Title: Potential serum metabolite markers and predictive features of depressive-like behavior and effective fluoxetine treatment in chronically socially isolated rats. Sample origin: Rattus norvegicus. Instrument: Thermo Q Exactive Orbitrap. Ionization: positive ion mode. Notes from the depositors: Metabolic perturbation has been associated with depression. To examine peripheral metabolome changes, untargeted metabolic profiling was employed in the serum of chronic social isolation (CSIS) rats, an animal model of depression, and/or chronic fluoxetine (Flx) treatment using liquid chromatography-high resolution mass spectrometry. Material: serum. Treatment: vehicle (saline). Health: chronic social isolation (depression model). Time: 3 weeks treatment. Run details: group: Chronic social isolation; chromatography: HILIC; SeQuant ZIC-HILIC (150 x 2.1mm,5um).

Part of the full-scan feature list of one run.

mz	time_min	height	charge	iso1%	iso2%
83.0397	17.63	3.6e4	-	-	-
178.0706	17.63	2.1e4	-	-	-
187.1261	17.63	1.9e4	-	-	-
94.0619	17.63	1.8e4	-	-	-
304.1745	17.63	1.7e4	-	-	-
127.0387	17.63	1.6e4	-	-	-
250.1770	17.68	5.1e4	-	-	-
83.0699	17.68	5.0e4	-	-	-
100.0788	17.68	2.6e4	-	-	-
106.0860	17.68	2.2e4	-	-	-
238.0267	17.68	1.9e4	-	-	-
186.1120	17.68	1.6e4	-	-	-
163.1074	17.74	1.1e5	-	-	-
165.1119	17.74	1.8e4	-	-	-
170.1648	17.79	2.4e5	-	-	-
164.9202	17.79	3.8e4	-	-	-
149.0707	17.79	2.5e4	-	-	-
228.0070	17.79	1.6e4	-	-	-
60.0446	17.85	2.2e5	-	-	-
195.0873	17.85	1.6e4	-	-	-
151.6253	17.90	3.5e5	2	13	-
146.1649	17.96	1.0e6	-	-	-
189.1343	17.96	1.3e5	-	-	-
295.1493	17.96	7.1e4	-	-	-
83.0484	17.96	2.1e4	-	-	-
115.0540	17.96	2.0e4	-	-	-
225.1956	17.96	1.8e4	-	-	-
170.1172	18.01	2.2e4	-	-	-
309.1648	18.12	1.4e6	1	12	-
331.1466	18.12	2.2e5	-	-	-
291.1542	18.12	1.9e5	-	-	-
61.0286	18.12	1.7e5	-	-	-
232.1399	18.12	1.4e5	-	-	-
142.1224	18.12	5.9e4	-	-	-
122.5469	18.12	2.7e4	-	-	-
188.1278	18.12	2.3e4	-	-	-
172.0576	18.12	2.2e4	-	-	-
163.1326	18.12	2.1e4	-	-	-
165.1019	18.12	2.0e4	-	-	-
178.9904	18.12	1.6e4	-	-	-
